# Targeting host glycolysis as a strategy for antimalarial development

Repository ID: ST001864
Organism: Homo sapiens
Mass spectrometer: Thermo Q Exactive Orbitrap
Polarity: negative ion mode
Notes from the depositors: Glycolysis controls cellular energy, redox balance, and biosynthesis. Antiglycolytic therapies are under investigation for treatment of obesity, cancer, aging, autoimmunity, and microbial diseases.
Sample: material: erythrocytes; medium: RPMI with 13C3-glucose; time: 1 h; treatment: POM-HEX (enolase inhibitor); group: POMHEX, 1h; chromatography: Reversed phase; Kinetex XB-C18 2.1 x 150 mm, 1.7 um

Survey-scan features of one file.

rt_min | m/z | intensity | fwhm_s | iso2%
1.12 | 250.093 | 7.7e4 | 3 | -
1.12 | 272.089 | 7.5e4 | 2 | -
1.12 | 138.889 | 7.3e4 | 3 | -
1.12 | 209.066 | 6.9e4 | 3 | -
1.12 | 193.034 | 6.6e4 | 5 | -
1.12 | 147.028 | 5.9e4 | 2 | -
1.12 | 261.038 | 5.7e4 | 2 | -
1.12 | 505.988 | 4.9e4 | 3 | -
1.12 | 171.040 | 4.0e4 | 3 | -
1.12 | 260.088 | 3.9e4 | 2 | -
1.12 | 300.049 | 3.1e4 | 3 | -
1.12 | 157.024 | 2.2e4 | 2 | -
1.12 | 217.082 | 2.1e4 | 3 | -
1.12 | 60.007 | 1.6e4 | 3 | -
1.13 | 89.023 | 4.3e6 | 2 | -
1.13 | 142.971 | 5.5e5 | 2 | -
1.13 | 177.039 | 4.8e5 | 3 | -
1.13 | 162.838 | 4.8e5 | 3 | -
1.13 | 290.088 | 3.6e5 | 3 | -
1.13 | 104.033 | 3.6e5 | 5 | -
1.13 | 200.932 | 2.2e5 | 5 | -
1.13 | 189.988 | 1.7e5 | 2 | -
1.13 | 99.924 | 1.7e5 | 3 | -
1.13 | 114.018 | 1.6e5 | 49 | -
1.13 | 204.004 | 1.4e5 | 3 | -
1.13 | 202.929 | 1.1e5 | 3 | -
1.13 | 275.054 | 5.2e4 | 3 | -
1.13 | 206.001 | 4.5e4 | 3 | -
1.13 | 225.986 | 3.7e4 | 2 | -
1.14 | 96.920 | 1.1e6 | 3 | -
1.14 | 300.748 | 1.0e6 | 2 | -
1.14 | 316.722 | 9.2e5 | 2 | -
1.14 | 318.720 | 7.0e5 | 2 | -
1.14 | 242.790 | 5.1e5 | 2 | -
1.14 | 314.725 | 5.0e5 | 2 | -
1.14 | 168.856 | 4.5e5 | 2 | -
1.14 | 166.859 | 4.5e5 | 2 | -
1.14 | 131.045 | 4.2e5 | 5 | -
1.14 | 152.882 | 4.1e5 | 3 | -
1.14 | 150.885 | 4.1e5 | 3 | -
1.14 | 184.831 | 3.8e5 | 2 | -
1.14 | 240.793 | 3.7e5 | 2 | -
1.14 | 182.833 | 3.5e5 | 3 | -
1.14 | 244.787 | 2.7e5 | 2 | -
1.14 | 186.828 | 1.6e5 | 2 | -
1.15 | 108.900 | 6.1e6 | 3 | -
1.15 | 110.897 | 4.0e6 | 3 | -
1.15 | 102.955 | 2.6e6 | 3 | -
1.15 | 104.952 | 8.8e5 | 3 | -
1.15 | 112.894 | 5.6e5 | 3 | -
1.15 | 146.982 | 4.6e5 | 2 | -
1.15 | 258.764 | 3.3e5 | 3 | -
1.15 | 157.010 | 3.2e5 | 3 | -
1.15 | 256.767 | 2.3e5 | 3 | -
1.15 | 162.956 | 2.2e5 | 3 | -
1.15 | 203.020 | 2.1e5 | 3 | -
1.15 | 260.761 | 2.0e5 | 3 | -
1.15 | 252.819 | 1.6e5 | 3 | -
1.15 | 350.796 | 1.3e5 | 3 | -
1.15 | 250.821 | 1.3e5 | 3 | -
1.15 | 326.751 | 1.2e5 | 3 | -
1.15 | 266.796 | 1.1e5 | 9 | -
1.15 | 348.798 | 1.1e5 | 4 | -
1.15 | 164.953 | 7.5e4 | 8 | -
1.16 | 89.023 | 8.6e6 | 5 | 1
1.16 | 127.000 | 4.3e6 | 4 | -
1.16 | 116.971 | 3.5e6 | 4 | 30
1.16 | 132.945 | 3.2e6 | 9 | 32
1.16 | 118.929 | 2.1e6 | 3 | -
1.16 | 145.060 | 2.0e6 | 8 | -
1.16 | 112.984 | 1.4e6 | 3 | -
1.16 | 128.958 | 1.0e6 | 3 | -
1.16 | 120.926 | 7.1e5 | 3 | -
1.16 | 124.006 | 3.2e5 | 3 | -
1.16 | 171.026 | 3.0e5 | 3 | -
1.16 | 298.910 | 2.7e5 | 3 | -
1.16 | 219.045 | 2.0e5 | 12 | -
1.16 | 274.866 | 1.9e5 | 3 | -
1.16 | 290.840 | 1.9e5 | 3 | -
1.16 | 288.882 | 1.8e5 | 6 | -
1.16 | 372.843 | 1.8e5 | 2 | -
1.16 | 276.863 | 1.5e5 | 3 | -
1.16 | 218.994 | 1.5e5 | 8 | -
1.16 | 213.048 | 1.5e5 | 2 | -
1.16 | 172.985 | 1.5e5 | 3 | -
1.16 | 216.907 | 1.5e5 | 7 | -
1.16 | 290.879 | 1.4e5 | 6 | -
1.16 | 292.837 | 1.4e5 | 3 | -
1.16 | 282.937 | 1.4e5 | 3 | -
1.16 | 374.840 | 1.3e5 | 6 | -
1.16 | 284.895 | 1.3e5 | 2 | -
1.16 | 264.837 | 1.3e5 | 3 | -
1.16 | 380.914 | 1.2e5 | 3 | -
1.16 | 266.834 | 1.2e5 | 3 | -
1.16 | 268.793 | 1.2e5 | 7 | -
1.16 | 382.872 | 1.1e5 | 3 | -
1.16 | 388.817 | 1.1e5 | 5 | -
1.16 | 210.962 | 1.1e5 | 2 | -
1.16 | 364.811 | 1.1e5 | 7 | -
1.16 | 362.814 | 1.1e5 | 7 | -
1.16 | 308.939 | 1.1e5 | 3 | -
1.16 | 390.814 | 1.0e5 | 6 | -
1.16 | 130.956 | 9.3e4 | 3 | -
1.16 | 470.820 | 9.2e4 | 5 | -
1.16 | 198.975 | 8.8e4 | 5 | -
1.16 | 206.878 | 8.6e4 | 9 | -
1.16 | 272.908 | 8.6e4 | 3 | -
1.16 | 292.966 | 8.5e4 | 4 | -
1.16 | 454.846 | 8.5e4 | 3 | -
1.16 | 380.785 | 8.2e4 | 7 | -
1.16 | 364.772 | 8.0e4 | 6 | -
1.16 | 370.885 | 7.9e4 | 5 | -
1.16 | 372.882 | 7.1e4 | 8 | -
1.16 | 184.959 | 6.9e4 | 3 | -
1.16 | 346.840 | 6.6e4 | 5 | -
1.16 | 218.904 | 5.9e4 | 6 | -
1.16 | 220.991 | 5.6e4 | 3 | -
1.16 | 192.901 | 5.5e4 | 8 | -
1.16 | 462.789 | 5.3e4 | 5 | -
1.16 | 186.037 | 4.9e4 | 3 | -
1.17 | 182.065 | 4.6e6 | 3 | -
1.17 | 179.055 | 4.1e6 | 3 | -
1.17 | 142.974 | 3.4e6 | 9 | 7
1.17 | 61.987 | 2.1e6 | 6 | -
1.17 | 306.076 | 1.4e6 | 10 | 4
1.17 | 92.033 | 1.2e6 | 7 | -
1.17 | 71.012 | 1.0e6 | 5 | -
1.17 | 228.071 | 9.8e5 | 3 | -
1.17 | 225.061 | 8.9e5 | 4 | 15
1.17 | 242.087 | 7.9e5 | 3 | -
1.17 | 161.044 | 7.9e5 | 10 | -
1.17 | 113.023 | 6.7e5 | 3 | -
1.17 | 119.033 | 6.3e5 | 3 | -
1.17 | 116.033 | 6.1e5 | 3 | -
1.17 | 120.037 | 5.1e5 | 3 | -
1.17 | 87.007 | 4.7e5 | 3 | -
1.17 | 74.022 | 4.0e5 | 3 | -
1.17 | 180.049 | 3.1e5 | 3 | -
1.17 | 305.079 | 3.0e5 | 3 | -
1.17 | 344.032 | 2.9e5 | 10 | -
1.17 | 322.955 | 2.8e5 | 3 | -
1.17 | 74.023 | 2.7e5 | 16 | -
1.17 | 312.926 | 2.7e5 | 5 | -
1.17 | 224.978 | 2.7e5 | 3 | -
1.17 | 314.885 | 2.5e5 | 5 | -
1.17 | 216.027 | 2.3e5 | 3 | -
1.17 | 240.952 | 2.2e5 | 3 | -
1.17 | 362.129 | 2.1e5 | 3 | -
1.17 | 396.887 | 2.1e5 | 3 | -
1.17 | 320.997 | 2.0e5 | 3 | -
1.17 | 230.923 | 2.0e5 | 6 | -
1.17 | 223.019 | 2.0e5 | 3 | -
1.17 | 213.016 | 2.0e5 | 3 | -
1.17 | 340.064 | 1.9e5 | 3 | -
1.17 | 304.856 | 1.9e5 | 7 | -
1.17 | 420.932 | 1.8e5 | 3 | -
1.17 | 118.049 | 1.8e5 | 5 | -
1.17 | 122.043 | 1.8e5 | 3 | -
1.17 | 131.033 | 1.7e5 | 6 | -
1.17 | 306.853 | 1.7e5 | 7 | -
1.17 | 214.949 | 1.7e5 | 6 | -
1.17 | 187.000 | 1.6e5 | 3 | -
1.17 | 61.019 | 1.5e5 | 5 | -
1.17 | 90.017 | 1.5e5 | 3 | -
1.17 | 209.004 | 1.4e5 | 4 | -
1.17 | 412.861 | 1.4e5 | 3 | -
1.17 | 306.981 | 1.4e5 | 3 | -
1.17 | 316.882 | 1.4e5 | 3 | -
1.17 | 130.049 | 1.3e5 | 6 | -
1.17 | 314.924 | 1.3e5 | 4 | -
1.17 | 404.958 | 1.3e5 | 4 | -
1.17 | 386.859 | 1.2e5 | 7 | -
1.17 | 136.050 | 1.2e5 | 11 | -
1.17 | 328.058 | 1.2e5 | 11 | -
1.17 | 181.070 | 1.2e5 | 5 | -
1.17 | 398.885 | 1.2e5 | 3 | -
1.17 | 394.929 | 1.1e5 | 3 | -
1.17 | 388.856 | 1.1e5 | 6 | -
1.17 | 402.832 | 1.1e5 | 5 | -
1.17 | 296.952 | 1.1e5 | 5 | -
1.17 | 85.028 | 1.0e5 | 7 | -
1.17 | 162.039 | 9.6e4 | 4 | -
1.17 | 232.920 | 9.4e4 | 3 | -
1.17 | 324.913 | 9.0e4 | 3 | -
1.17 | 404.830 | 8.3e4 | 5 | -
1.17 | 136.940 | 8.1e4 | 9 | -
1.17 | 152.045 | 7.9e4 | 8 | -
1.17 | 323.038 | 7.9e4 | 3 | -
1.17 | 115.030 | 7.7e4 | 3 | -
1.17 | 218.024 | 7.5e4 | 4 | -
1.17 | 226.936 | 7.3e4 | 5 | -
1.17 | 486.833 | 6.7e4 | 5 | -
1.17 | 229.023 | 6.6e4 | 5 | -
1.17 | 156.026 | 6.4e4 | 3 | -
1.17 | 216.946 | 6.1e4 | 5 | -
1.17 | 221.042 | 6.1e4 | 10 | -
1.17 | 390.942 | 6.0e4 | 3 | -
1.17 | 174.087 | 5.9e4 | 8 | -
1.17 | 99.007 | 5.9e4 | 11 | -
1.17 | 340.927 | 5.5e4 | 3 | -
1.17 | 148.050 | 5.2e4 | 4 | -
1.17 | 325.125 | 4.2e4 | 3 | -
1.17 | 172.001 | 4.1e4 | 3 | -
1.17 | 308.851 | 3.8e4 | 7 | -
1.18 | 237.091 | 2.3e7 | 3 | 4
1.18 | 156.990 | 8.1e6 | 17 | 7
1.18 | 141.015 | 7.2e6 | 9 | -
1.18 | 335.068 | 1.8e6 | 3 | 9
1.18 | 311.024 | 1.2e6 | 7 | 44
1.18 | 88.039 | 9.8e5 | 3 | -
1.18 | 164.054 | 8.5e5 | 12 | -
1.18 | 319.094 | 7.9e5 | 3 | -
1.18 | 321.052 | 7.4e5 | 3 | -
1.18 | 101.023 | 7.2e5 | 16 | -
1.18 | 130.061 | 5.4e5 | 3 | -
1.18 | 238.993 | 4.9e5 | 3 | -
1.18 | 102.026 | 4.5e5 | 7 | -
1.18 | 336.971 | 4.1e5 | 3 | -
1.18 | 352.945 | 3.9e5 | 3 | -
1.18 | 254.967 | 3.8e5 | 3 | -
1.18 | 328.900 | 3.3e5 | 4 | -
1.18 | 434.947 | 2.5e5 | 3 | -
1.18 | 338.929 | 2.2e5 | 4 | -
1.18 | 410.903 | 2.0e5 | 4 | -
1.18 | 417.071 | 2.0e5 | 3 | -
1.18 | 450.921 | 1.9e5 | 3 | -
1.18 | 426.877 | 1.9e5 | 3 | -
1.18 | 337.054 | 1.8e5 | 3 | -
1.18 | 203.994 | 1.7e5 | 2 | -
1.18 | 228.039 | 1.7e5 | 2 | -
1.18 | 330.898 | 1.7e5 | 5 | -
1.18 | 238.089 | 1.4e5 | 3 | -
1.18 | 418.974 | 1.3e5 | 3 | -
1.18 | 420.164 | 1.2e5 | 3 | -
1.18 | 436.905 | 1.1e5 | 3 | -
1.18 | 134.044 | 1.1e5 | 6 | -
1.18 | 412.900 | 1.1e5 | 3 | -
1.18 | 428.874 | 1.1e5 | 3 | -
1.18 | 409.001 | 9.4e4 | 3 | -
1.18 | 354.942 | 9.2e4 | 3 | -
1.18 | 151.051 | 9.0e4 | 3 | -
1.18 | 188.020 | 8.5e4 | 3 | -
1.18 | 240.080 | 7.8e4 | 6 | -
1.18 | 393.027 | 7.4e4 | 3 | -
1.18 | 315.018 | 3.8e4 | 3 | -
1.20 | 94.979 | 2.3e6 | 3 | -
1.20 | 114.054 | 6.9e5 | 3 | -
1.20 | 346.056 | 1.2e5 | 3 | -
1.20 | 60.018 | 6.9e4 | 8 | -
1.21 | 116.070 | 1.6e6 | 3 | -
1.21 | 256.059 | 2.7e5 | 3 | -
1.21 | 262.059 | 2.0e5 | 2 | -
1.21 | 125.016 | 2.0e5 | 2 | -
1.21 | 259.049 | 1.9e5 | 2 | -
1.21 | 152.917 | 1.9e5 | 2 | -
1.21 | 310.114 | 1.0e5 | 3 | -
1.21 | 258.056 | 8.7e4 | 3 | -
1.21 | 200.032 | 6.7e4 | 5 | -
1.22 | 130.086 | 7.5e6 | 3 | -
1.22 | 218.042 | 5.6e6 | 11 | -
1.22 | 215.032 | 5.1e6 | 11 | 33
1.22 | 92.926 | 3.6e6 | 2 | -
1.22 | 220.039 | 1.8e6 | 11 | -
1.22 | 180.065 | 1.1e6 | 3 | -
1.22 | 138.055 | 8.5e5 | 3 | -
1.22 | 272.098 | 6.0e5 | 5 | -
1.22 | 148.042 | 5.6e5 | 2 | -
1.22 | 269.088 | 4.7e5 | 5 | -
1.22 | 295.050 | 4.6e5 | 12 | -
1.22 | 204.019 | 4.5e5 | 3 | -
1.22 | 96.920 | 4.1e5 | 9 | -
1.22 | 464.276 | 3.8e5 | 3 | -
1.22 | 310.151 | 3.5e5 | 2 | -
1.22 | 313.161 | 3.3e5 | 2 | -
1.22 | 198.074 | 2.9e5 | 3 | -
1.22 | 212.090 | 2.8e5 | 3 | -
1.22 | 214.048 | 2.6e5 | 3 | -
1.22 | 297.047 | 1.7e5 | 12 | -
1.22 | 384.956 | 1.6e5 | 11 | -
1.22 | 173.103 | 1.5e5 | 11 | -
1.22 | 135.030 | 1.4e5 | 2 | -
1.22 | 386.953 | 1.3e5 | 11 | -
1.22 | 190.042 | 1.3e5 | 3 | -
1.22 | 298.751 | 1.2e5 | 7 | -
1.22 | 612.343 | 1.0e5 | 3 | -
1.22 | 460.886 | 1.0e5 | 9 | -
1.22 | 178.050 | 1.0e5 | 3 | -
1.22 | 368.982 | 9.2e4 | 11 | -
1.22 | 370.979 | 8.5e4 | 11 | -
1.22 | 458.889 | 7.2e4 | 11 | -
1.22 | 444.912 | 7.2e4 | 11 | -
1.22 | 275.108 | 6.4e4 | 5 | -
1.22 | 134.060 | 5.5e4 | 4 | -
1.22 | 328.749 | 5.5e4 | 4 | -
1.22 | 417.965 | 5.4e4 | 11 | -
1.22 | 462.883 | 5.1e4 | 7 | -
1.22 | 520.842 | 5.1e4 | 4 | -
1.22 | 401.991 | 5.1e4 | 11 | -
1.22 | 516.848 | 4.7e4 | 5 | -
1.22 | 192.862 | 4.7e4 | 7 | -
1.22 | 410.624 | 4.6e4 | 6 | -
1.22 | 446.909 | 3.4e4 | 9 | -
1.23 | 108.900 | 5.2e6 | 6 | -
1.23 | 60.016 | 4.2e6 | 8 | -
1.23 | 110.897 | 3.4e6 | 8 | -
1.23 | 94.923 | 2.3e6 | 3 | -
1.23 | 221.121 | 2.0e6 | 7 | -
1.23 | 239.077 | 1.3e6 | 5 | -
1.23 | 374.245 | 8.6e5 | 3 | -
1.23 | 420.250 | 5.4e5 | 3 | -
1.23 | 112.894 | 5.0e5 | 9 | -
1.23 | 275.054 | 4.2e5 | 5 | -
1.23 | 410.221 | 4.1e5 | 3 | 31
1.23 | 316.722 | 3.9e5 | 7 | -
1.23 | 434.266 | 3.8e5 | 4 | -
1.23 | 258.764 | 3.8e5 | 7 | -
1.23 | 188.045 | 3.7e5 | 3 | -
1.23 | 332.697 | 3.6e5 | 7 | -
1.23 | 228.064 | 3.5e5 | 3 | -
1.23 | 184.831 | 3.5e5 | 9 | -
1.23 | 182.833 | 3.1e5 | 9 | -
1.23 | 318.720 | 3.0e5 | 7 | -
1.23 | 334.694 | 2.9e5 | 7 | -
1.23 | 299.098 | 2.7e5 | 5 | -
1.23 | 242.790 | 2.7e5 | 8 | -
1.23 | 353.049 | 2.6e5 | 4 | -
1.23 | 207.105 | 2.6e5 | 5 | -
1.23 | 256.767 | 2.5e5 | 7 | -
1.23 | 260.761 | 2.4e5 | 7 | -
1.23 | 314.725 | 2.3e5 | 7 | -
1.23 | 134.046 | 2.1e5 | 4 | -
1.23 | 330.699 | 1.8e5 | 6 | -
1.23 | 285.083 | 1.8e5 | 4 | -
1.23 | 277.051 | 1.8e5 | 5 | -
1.23 | 136.039 | 1.6e5 | 9 | -
1.23 | 206.016 | 1.5e5 | 3 | -
1.23 | 244.787 | 1.4e5 | 8 | -
1.23 | 320.717 | 1.3e5 | 7 | -
1.23 | 390.655 | 1.3e5 | 5 | -
1.23 | 336.691 | 1.2e5 | 7 | -
1.23 | 280.811 | 1.1e5 | 9 | -
1.23 | 392.652 | 1.1e5 | 7 | -
1.23 | 340.767 | 1.1e5 | 8 | -
1.23 | 466.585 | 1.0e5 | 5 | -
1.23 | 408.626 | 9.4e4 | 6 | -
1.23 | 226.816 | 9.1e4 | 8 | -
1.23 | 464.587 | 8.9e4 | 7 | -
1.23 | 222.120 | 8.7e4 | 3 | -
1.23 | 145.097 | 8.6e4 | 13 | -
1.23 | 166.050 | 8.5e4 | 3 | -
1.23 | 240.077 | 8.2e4 | 5 | -
1.23 | 406.629 | 8.1e4 | 7 | -
1.23 | 241.074 | 7.4e4 | 5 | -
1.23 | 152.882 | 7.0e4 | 8 | -
1.23 | 468.582 | 6.9e4 | 5 | -
1.23 | 262.758 | 6.9e4 | 7 | -
1.23 | 376.678 | 6.8e4 | 7 | -
1.23 | 224.819 | 6.7e4 | 8 | -
1.23 | 540.517 | 6.7e4 | 5 | -
1.23 | 150.885 | 6.6e4 | 8 | -
1.23 | 342.725 | 6.6e4 | 4 | -
1.23 | 208.061 | 6.5e4 | 3 | -
1.23 | 518.844 | 6.5e4 | 9 | -
1.23 | 524.543 | 6.1e4 | 7 | -
1.23 | 170.854 | 6.0e4 | 9 | -
1.23 | 450.611 | 6.0e4 | 7 | -
1.23 | 482.559 | 5.9e4 | 7 | -
1.23 | 304.743 | 5.7e4 | 7 | -
1.23 | 394.649 | 5.7e4 | 5 | -
1.23 | 284.775 | 5.4e4 | 7 | -
1.23 | 448.614 | 5.3e4 | 7 | -
1.23 | 324.793 | 5.1e4 | 6 | -
1.23 | 207.050 | 4.9e4 | 9 | -
1.23 | 358.739 | 4.8e4 | 4 | -
1.23 | 388.658 | 4.8e4 | 7 | -
1.23 | 378.788 | 4.6e4 | 9 | -
1.23 | 313.119 | 4.5e4 | 3 | -
1.23 | 342.764 | 4.5e4 | 7 | -
1.23 | 534.818 | 4.5e4 | 8 | -
1.23 | 268.832 | 4.4e4 | 6 | -
1.23 | 114.893 | 4.3e4 | 8 | -
1.23 | 228.813 | 4.3e4 | 9 | -
1.23 | 674.405 | 4.0e4 | 3 | -
1.23 | 598.476 | 4.0e4 | 7 | -
1.23 | 141.010 | 3.9e4 | 12 | -
1.23 | 340.728 | 3.8e4 | 3 | -
1.23 | 338.689 | 3.7e4 | 4 | -
1.23 | 452.608 | 3.4e4 | 7 | -
1.23 | 592.778 | 3.1e4 | 7 | -
1.24 | 154.061 | 5.6e5 | 9 | -
1.24 | 131.081 | 4.1e5 | 12 | -
1.24 | 208.875 | 6.3e4 | 7 | -
1.24 | 442.915 | 6.2e4 | 11 | -
1.24 | 506.196 | 5.4e4 | 4 | -
1.24 | 526.540 | 5.0e4 | 6 | -
1.24 | 156.983 | 4.8e4 | 15 | -
1.24 | 522.547 | 4.5e4 | 6 | -
1.24 | 616.447 | 4.5e4 | 3 | -
1.24 | 484.556 | 4.5e4 | 6 | -
1.25 | 161.099 | 1.4e5 | 7 | -
